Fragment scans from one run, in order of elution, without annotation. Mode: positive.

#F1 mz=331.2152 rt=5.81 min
331.215	100
171.095	11
159.092	5
131.061	5
119.059	6
107.058	5
95.057	7
81.039	7

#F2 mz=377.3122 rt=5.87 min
377.314	64
253.183	7
252.173	9
197.116	10
171.097	9
159.096	54
158.083	16
157.079	100
149.110	10
107.058	9

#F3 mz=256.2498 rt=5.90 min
256.250	100
186.165	7
177.130	4
162.113	4
116.081	3
102.063	12
88.048	10

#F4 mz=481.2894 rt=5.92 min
481.289	100
356.219	10
355.216	43

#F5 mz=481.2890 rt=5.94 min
481.289	100
373.229	2
356.220	11
355.216	50

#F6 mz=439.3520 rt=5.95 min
205.177	23
204.165	17
203.162	100
191.161	53
189.145	36
147.095	19
135.092	23
133.077	16
121.076	18
119.060	17

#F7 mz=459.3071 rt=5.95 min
457.344	30
411.356	31
315.222	100
245.138	24
219.194	26
203.162	24
191.088	30
163.127	46
149.110	88
121.075	29

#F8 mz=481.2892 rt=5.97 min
481.289	100
373.228	3
356.220	12
355.216	49

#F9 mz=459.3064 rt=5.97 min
457.345	100
316.225	18
315.221	90
245.140	17
219.194	25
191.088	22
163.128	26
149.110	96
147.094	18
121.075	18

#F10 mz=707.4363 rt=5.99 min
707.436	100
705.458	22
704.471	6
547.361	7
534.348	5
533.343	10
409.177	17
227.111	5
195.080	7
184.053	36

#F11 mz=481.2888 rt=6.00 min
481.288	100
479.344	3
479.306	3
479.272	2
478.334	2
373.230	3
357.225	2
356.218	12
355.216	46

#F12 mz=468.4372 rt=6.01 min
468.436	46
465.331	6
465.296	5
370.351	5
369.348	22
368.345	100
328.313	14
312.288	14
311.284	65
102.064	12

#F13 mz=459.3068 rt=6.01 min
457.346	100
456.350	9
421.339	5
315.221	8
149.111	13

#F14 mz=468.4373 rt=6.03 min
468.436	49
465.328	6
369.347	25
368.345	100
329.314	4
328.311	10
312.288	12
311.285	66
123.091	5
102.063	15

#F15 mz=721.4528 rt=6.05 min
721.452	100
719.435	11
547.357	10
534.345	3
533.341	7
424.195	3
423.194	11
321.229	5
211.076	3
184.053	9

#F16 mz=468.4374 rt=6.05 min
468.437	57
465.334	4
453.329	5
369.347	30
368.345	100
328.313	13
312.288	13
311.284	67
123.092	6
102.063	10

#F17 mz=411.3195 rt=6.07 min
375.298	65
269.181	64
251.164	56
171.096	57
157.079	64
145.078	58
104.043	75
97.072	62
83.055	100
69.037	61

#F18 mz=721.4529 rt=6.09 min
721.453	100
719.470	17
718.459	7
547.355	7
533.340	6
423.194	11
321.236	5
309.158	8
295.138	6
184.053	24

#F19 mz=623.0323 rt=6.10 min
623.031	99
558.016	29
540.004	100
477.985	39
475.990	26
455.983	21
415.967	14
413.971	14
393.964	23
331.944	13

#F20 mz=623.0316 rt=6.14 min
623.031	100
558.015	27
541.006	11
540.004	89
477.986	37
475.989	21
455.982	17
415.967	12
413.972	12
393.964	19

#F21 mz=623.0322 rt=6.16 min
623.031	100
558.015	26
540.004	88
477.985	31
475.990	19
455.980	16
415.967	9
413.971	13
393.963	20
331.945	10

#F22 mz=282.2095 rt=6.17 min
282.209	100
211.117	14
210.110	8
135.076	8
134.072	81

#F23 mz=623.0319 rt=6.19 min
623.032	100
558.015	30
541.007	9
540.004	86
477.986	32
475.989	18
455.983	15
415.968	11
413.972	13
393.965	18

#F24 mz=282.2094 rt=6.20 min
282.209	100
211.118	14
210.109	8
135.076	7
134.072	74

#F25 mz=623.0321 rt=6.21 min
623.032	100
558.015	31
541.008	11
540.005	90
477.986	33
475.990	22
455.982	20
415.967	14
413.971	13
393.964	20

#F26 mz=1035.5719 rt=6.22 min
1035.570	100
1003.577	41
1002.575	66
970.580	33
969.577	38
694.369	14
561.269	24
489.203	17
260.159	17
259.156	34

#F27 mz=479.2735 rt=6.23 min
479.273	100
477.336	7
357.225	2
356.221	6
355.219	25
204.096	2
189.143	2
135.093	2
111.090	1
95.057	2

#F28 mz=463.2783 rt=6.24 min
463.278	100
373.229	2
357.225	1
356.220	10
355.216	35
107.058	2
105.042	2
95.056	2

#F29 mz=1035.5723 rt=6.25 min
1035.572	100
1003.576	38
1002.575	67
970.581	27
969.575	38
693.358	15
561.266	21
545.269	12
489.207	16
259.155	27

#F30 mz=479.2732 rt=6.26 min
479.273	100
477.334	28
356.221	8
355.216	28
291.181	3
161.109	2
157.082	2
135.092	4
121.074	2
107.060	2

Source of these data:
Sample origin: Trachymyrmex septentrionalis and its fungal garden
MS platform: impact HD
Extract: dichloromethane:methanol 2:1
Material: fungus garden
Latitude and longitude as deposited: 34.59 N, 78.45 W
Data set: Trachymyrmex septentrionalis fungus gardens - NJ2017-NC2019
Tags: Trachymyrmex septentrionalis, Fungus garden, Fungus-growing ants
